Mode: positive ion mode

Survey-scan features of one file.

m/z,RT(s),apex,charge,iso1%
531.377,986,1.6e1,-,-
575.393,986,1.4e1,-,-
482.464,986,1.2e1,-,-
721.372,986,8.1e0,-,-
568.572,987,2.9e1,-,-
399.311,987,2.1e1,-,-
112.084,987,1.3e1,-,-
229.146,987,1.2e1,-,-
634.619,987,2.1e1,-,-
609.631,987,1.6e1,-,-
136.027,987,1.3e1,-,-
690.684,987,1.2e1,-,-
608.611,988,2.9e1,-,-
564.546,988,2.8e1,-,-
613.160,988,1.4e1,-,-
284.299,988,1.2e1,-,-
660.648,989,2.1e1,-,-
576.530,989,2.0e1,-,-
574.541,989,1.4e1,-,-
149.925,989,1.3e1,-,-
606.598,989,3.1e1,-,-
618.594,989,2.9e1,-,-
548.527,989,1.9e1,-,-
399.300,989,1.8e1,-,-
100.012,989,6.1e0,-,-
103.958,990,3.2e1,-,-
143.961,990,2.8e1,-,-
140.994,990,2.8e1,-,-
619.419,990,1.1e1,-,-
751.523,990,6.3e0,-,-
243.887,990,2.2e1,-,-
638.657,990,2.2e1,-,-
112.087,990,1.6e1,-,-
182.189,991,2.5e1,-,-
646.633,991,2.5e1,-,-
217.105,991,2.5e1,-,-
554.570,991,1.8e1,-,-
103.957,991,2.8e1,-,-
676.659,991,1.3e1,-,-
147.936,991,1.2e1,-,-
149.023,991,9.4e0,-,-
596.618,992,1.9e1,-,-
676.676,992,1.4e1,-,-
508.482,992,1.2e1,-,-
674.623,992,1.2e1,-,-
592.590,992,3.5e1,-,-
572.505,992,1.2e1,-,-
625.200,993,2.2e1,-,-
226.959,993,1.3e1,-,-
583.611,993,1.1e1,-,-
592.573,993,2.4e1,-,-
443.337,993,1.9e1,-,-
520.470,993,1.4e1,-,-
188.962,993,1.1e1,-,-
149.935,993,1.1e1,-,-
113.963,993,1.1e1,-,-
537.518,994,1.3e1,-,-
563.525,994,1.1e1,-,-
173.079,994,9.1e0,-,-
139.991,994,3.0e1,-,-
580.586,994,2.5e1,-,-
540.553,994,1.8e1,-,-
579.549,994,1.3e1,-,-
647.643,994,1.1e1,-,-
507.450,994,1.1e1,-,-
406.326,995,2.6e1,-,-
539.531,995,1.0e1,-,-
620.613,995,3.5e1,-,-
568.584,995,2.7e1,-,-
552.558,995,2.5e1,-,-
604.575,995,2.5e1,-,-
201.107,995,5.7e0,-,-
399.311,996,2.3e1,-,-
185.116,996,1.1e1,-,-
581.585,996,1.8e1,-,-
171.151,996,1.0e1,-,-
113.967,996,9.8e0,-,-
182.191,997,2.7e1,-,-
453.791,997,2.0e1,-,-
113.013,997,1.0e1,-,-
580.571,997,2.8e1,-,-
634.636,998,2.1e1,-,-
593.583,998,1.3e1,-,-
338.337,998,4.0e1,-,-
602.575,998,1.4e1,-,-
112.083,998,1.2e1,-,-
558.492,998,8.1e0,-,-
672.642,999,1.4e1,-,-
648.634,1000,2.0e1,-,-
674.658,1000,1.0e1,-,-
167.035,1000,3.3e1,-,-
399.308,1000,2.5e1,-,-
568.576,1000,2.3e1,-,-
650.623,1000,1.7e1,-,-
783.575,1001,3.6e1,-,-
552.543,1001,2.2e1,-,-
676.675,1001,1.5e1,-,-
630.595,1001,1.4e1,-,-
437.362,1001,1.3e1,-,-
150.023,1001,1.2e1,-,-
142.099,1001,9.1e0,-,-
102.128,1001,3.9e1,-,-
578.563,1001,2.8e1,-,-
147.937,1001,1.4e1,-,-
265.965,1002,1.5e1,-,-
406.326,1002,2.0e1,-,-
217.106,1002,2.0e1,-,-
607.590,1002,1.5e1,-,-
359.241,1002,1.4e1,-,-
136.024,1002,1.4e1,-,-
124.090,1002,1.2e1,-,-
534.498,1002,1.1e1,-,-
113.018,1002,5.1e0,-,-
139.958,1002,5.1e0,-,-
526.532,1003,1.6e1,-,-
158.968,1003,1.1e1,-,-
704.711,1003,9.1e0,-,-
549.517,1003,7.6e0,-,-
141.957,1004,3.4e1,-,-
443.331,1004,2.0e1,-,-
129.988,1004,1.9e1,-,-
648.650,1004,2.4e1,-,-
540.545,1004,1.4e1,-,-
580.582,1005,2.5e1,-,-
103.959,1005,2.1e1,-,-
632.612,1005,2.1e1,-,-
538.540,1005,1.9e1,-,-
250.187,1005,1.4e1,-,-
167.029,1005,6.1e0,-,-
102.072,1006,1.7e1,-,-
534.495,1006,1.7e1,-,-
688.652,1006,8.1e0,-,-
610.635,1007,2.1e1,-,-
576.548,1007,1.9e1,-,-
638.642,1007,1.5e1,-,-
620.606,1007,2.4e1,-,-
616.589,1007,1.9e1,-,-
628.570,1007,1.2e1,-,-
630.595,1008,2.0e1,-,-
662.642,1008,1.6e1,-,-
265.966,1008,1.5e1,-,-
690.677,1008,1.4e1,-,-
603.553,1008,1.2e1,-,-
215.126,1008,2.0e1,-,-
548.507,1008,2.0e1,-,-
542.551,1008,9.1e0,-,-
554.577,1009,2.0e1,-,-
414.277,1009,4.2e1,-,-
590.557,1009,2.5e1,-,-
103.956,1009,2.2e1,-,-
184.985,1009,1.5e1,-,-
542.118,1010,3.5e1,-,-
182.193,1010,2.9e1,-,-
217.109,1010,2.3e1,-,-
621.613,1010,1.8e1,-,-
537.513,1010,1.5e1,-,-
526.432,1010,1.3e1,-,-
170.105,1010,1.1e1,-,-
525.514,1010,1.0e1,-,-
803.536,1010,8.1e0,-,-
100.504,1010,6.1e0,-,-
578.565,1010,3.1e1,-,-
618.592,1010,2.5e1,-,-
602.553,1010,2.3e1,-,-
765.174,1010,4.1e0,-,-
619.581,1011,1.8e1,-,-
112.016,1011,1.5e1,-,-
129.994,1011,1.4e1,-,-
666.682,1011,1.0e1,-,-
110.019,1011,7.1e0,-,-
141.961,1011,2.9e1,-,-
487.361,1011,2.5e1,-,-
552.182,1011,2.0e1,-,-
660.634,1011,1.9e1,-,-
648.643,1011,1.9e1,-,-
551.180,1011,1.8e1,-,-
526.547,1011,1.1e1,-,-
605.567,1011,1.1e1,-,-
486.517,1011,6.1e0,-,-
580.572,1012,3.3e1,-,-
141.002,1012,7.1e0,-,-
620.616,1012,2.8e1,-,-
215.128,1012,1.8e1,-,-
594.444,1012,1.0e1,-,-
712.687,1012,6.1e0,-,-
359.226,1013,1.8e1,-,-
105.958,1013,1.1e1,-,-
623.623,1013,1.1e1,-,-
702.670,1013,8.5e0,-,-
708.682,1013,6.1e0,-,-
616.578,1013,2.0e1,-,-
226.961,1013,1.9e1,-,-
170.095,1013,1.0e1,-,-
521.483,1013,9.1e0,-,-
149.025,1014,2.0e1,-,-
522.497,1014,1.9e1,-,-
591.549,1014,1.2e1,-,-
136.021,1014,1.1e1,-,-
596.608,1014,2.5e1,-,-
580.584,1015,3.5e1,1,40
604.576,1015,2.6e1,-,-
217.102,1015,2.3e1,-,-
576.539,1015,2.1e1,-,-
568.567,1015,2.9e1,-,-
552.545,1015,2.2e1,-,-
700.682,1015,7.1e0,-,-
590.566,1016,2.5e1,-,-
443.341,1016,2.4e1,-,-
610.640,1016,1.6e1,-,-
534.491,1016,1.5e1,-,-
759.215,1016,1.5e1,-,-
622.616,1016,2.3e1,-,-
229.138,1016,1.9e1,-,-
674.664,1016,1.8e1,-,-
532.470,1016,1.5e1,-,-
112.085,1016,1.3e1,-,-
567.578,1016,1.1e1,-,-
465.396,1016,6.1e0,-,-
399.314,1017,2.5e1,-,-
645.612,1017,8.1e0,-,-
706.714,1017,6.1e0,-,-
593.450,1017,2.4e1,-,-
638.639,1017,1.8e1,-,-
575.396,1017,1.6e1,-,-
498.500,1018,1.3e1,-,-
616.583,1018,1.2e1,-,-
149.020,1019,1.7e1,-,-
700.682,1019,7.1e0,-,-
193.160,1019,3.1e1,-,-
698.669,1019,1.8e1,-,-
662.662,1019,1.7e1,-,-
112.013,1019,9.1e0,-,-
284.186,1020,4.1e1,-,-
376.318,1020,2.4e1,-,-
702.684,1020,1.1e1,-,-
702.550,1020,8.1e0,-,-
452.407,1020,8.1e0,-,-
211.173,1020,4.1e1,-,-
339.013,1020,3.5e1,-,-
374.305,1020,2.8e1,-,-
294.173,1020,2.7e1,-,-
592.556,1020,2.4e1,-,-
124.088,1020,1.3e1,-,-
594.587,1021,2.8e1,-,-
605.583,1021,1.3e1,-,-
597.605,1021,1.1e1,-,-
593.573,1021,1.1e1,-,-
530.475,1021,1.0e1,-,-
620.596,1021,2.7e1,-,-
619.589,1022,1.8e1,-,-
512.512,1022,1.6e1,-,-
650.667,1022,2.7e1,-,-
646.621,1022,2.0e1,-,-
359.243,1022,1.6e1,-,-
553.544,1022,1.3e1,-,-
158.958,1022,1.1e1,-,-
365.881,1022,4.1e0,-,-
596.612,1023,3.0e1,-,-
658.632,1023,2.5e1,-,-
536.521,1023,1.9e1,-,-
111.020,1023,1.6e1,-,-
628.574,1023,1.5e1,-,-
640.655,1023,8.9e0,-,-
770.671,1023,4.1e0,-,-
634.629,1023,3.3e1,-,-
582.594,1023,3.0e1,-,-
575.404,1023,2.0e1,-,-
650.642,1023,1.9e1,-,-
648.640,1024,2.3e1,-,-
588.548,1024,2.0e1,-,-
678.695,1024,1.9e1,-,-
563.534,1024,1.1e1,-,-
112.017,1024,1.0e1,-,-
592.576,1024,3.3e1,-,-
540.541,1024,2.2e1,-,-
355.288,1024,1.9e1,-,-
533.470,1024,1.6e1,-,-
622.625,1025,3.7e1,-,-
552.551,1025,3.3e1,-,-
619.443,1025,2.1e1,-,-
664.685,1025,1.5e1,-,-
580.573,1025,3.5e1,-,-
590.559,1025,2.7e1,-,-
414.274,1025,1.9e1,-,-
215.130,1025,1.8e1,-,-
591.539,1025,1.6e1,-,-
149.934,1025,1.2e1,-,-
537.509,1025,1.1e1,-,-
707.489,1025,8.1e0,-,-
391.287,1026,2.7e1,-,-
498.496,1026,1.6e1,-,-
663.656,1026,1.5e1,-,-
559.497,1026,7.7e0,-,-
475.400,1026,5.0e0,-,-
522.498,1026,2.4e1,-,-
170.100,1026,1.5e1,-,-
623.627,1026,1.4e1,-,-
689.680,1026,9.1e0,-,-
539.437,1026,5.1e0,-,-
399.302,1027,3.4e1,-,-
686.666,1027,1.6e1,-,-
631.592,1027,1.6e1,-,-
188.955,1027,5.1e0,-,-
574.523,1027,2.0e1,-,-
158.962,1027,1.8e1,-,-
331.214,1027,1.6e1,-,-
677.684,1027,1.5e1,-,-
603.584,1027,8.6e0,-,-
141.960,1028,2.1e1,-,-
637.640,1028,1.3e1,-,-
572.508,1028,1.2e1,-,-
115.048,1028,5.1e0,-,-
566.562,1028,3.9e1,-,-
441.308,1028,3.5e1,-,-
715.192,1028,1.1e1,-,-
625.535,1028,9.1e0,-,-
538.535,1029,3.6e1,-,-
265.966,1029,2.3e1,-,-
575.411,1029,2.2e1,-,-
419.314,1029,3.3e1,-,-
678.678,1029,2.0e1,-,-
549.536,1029,1.3e1,-,-
182.189,1030,3.4e1,-,-
215.123,1030,3.3e1,-,-
217.104,1030,3.0e1,-,-
660.641,1030,2.8e1,-,-
620.459,1030,1.3e1,-,-
228.191,1030,1.2e1,-,-
620.612,1030,3.6e1,-,-
487.361,1030,3.6e1,-,-
567.558,1030,2.3e1,-,-
665.445,1030,2.0e1,-,-
229.138,1030,1.8e1,-,-
523.500,1030,1.7e1,-,-
519.465,1030,1.4e1,-,-
598.507,1030,8.9e0,-,-
564.545,1031,3.6e1,-,-
576.546,1031,3.0e1,-,-
173.085,1031,1.0e1,-,-
532.366,1031,5.8e0,-,-
610.617,1031,3.0e1,-,-
593.583,1031,2.2e1,-,-
393.299,1031,1.5e1,-,-
597.616,1031,1.3e1,-,-
535.471,1031,1.3e1,-,-
622.614,1032,3.7e1,-,-
534.500,1032,2.2e1,-,-
512.523,1032,1.7e1,-,-
572.509,1032,1.3e1,-,-
686.677,1032,1.2e1,-,-
157.085,1032,8.1e0,-,-
624.650,1032,3.1e1,-,-
141.956,1032,1.8e1,-,-
635.623,1032,1.5e1,-,-
394.347,1032,9.4e0,-,-
649.650,1033,1.6e1,-,-
591.543,1033,1.4e1,-,-
509.474,1033,1.2e1,-,-
103.127,1033,6.1e0,-,-
582.602,1034,3.2e1,-,-
575.408,1034,2.1e1,-,-
674.668,1034,2.1e1,-,-
602.568,1034,2.0e1,-,-
672.655,1034,1.7e1,-,-
488.370,1034,1.5e1,-,-
633.598,1034,1.7e1,-,-
700.213,1034,1.5e1,-,-
622.624,1035,3.7e1,-,-
554.561,1035,2.9e1,-,-
662.660,1035,2.8e1,-,-
595.599,1035,2.5e1,-,-
647.630,1035,1.6e1,-,-
716.706,1035,1.4e1,-,-
657.609,1035,1.1e1,-,-
413.272,1035,3.6e1,-,-
632.604,1035,3.0e1,-,-
699.226,1035,2.3e1,-,-
362.924,1035,1.3e1,-,-
690.135,1035,6.1e0,-,-
606.590,1036,3.8e1,-,-
620.602,1036,3.4e1,-,-
536.524,1036,2.8e1,-,-
630.587,1036,2.4e1,-,-
512.513,1036,2.1e1,-,-
215.129,1036,1.9e1,-,-
691.674,1036,1.2e1,-,-
536.512,1036,2.6e1,-,-
563.535,1036,1.5e1,-,-
105.956,1036,1.4e1,-,-
688.680,1036,1.2e1,-,-
689.167,1036,8.1e0,-,-
569.854,1036,5.1e0,-,-
608.606,1037,4.3e1,-,-
566.560,1037,4.2e1,-,-
698.216,1037,3.5e1,-,-
129.987,1037,2.9e1,-,-
548.515,1037,2.4e1,-,-
524.519,1037,2.3e1,-,-
593.570,1037,1.9e1,-,-
393.294,1037,1.8e1,-,-
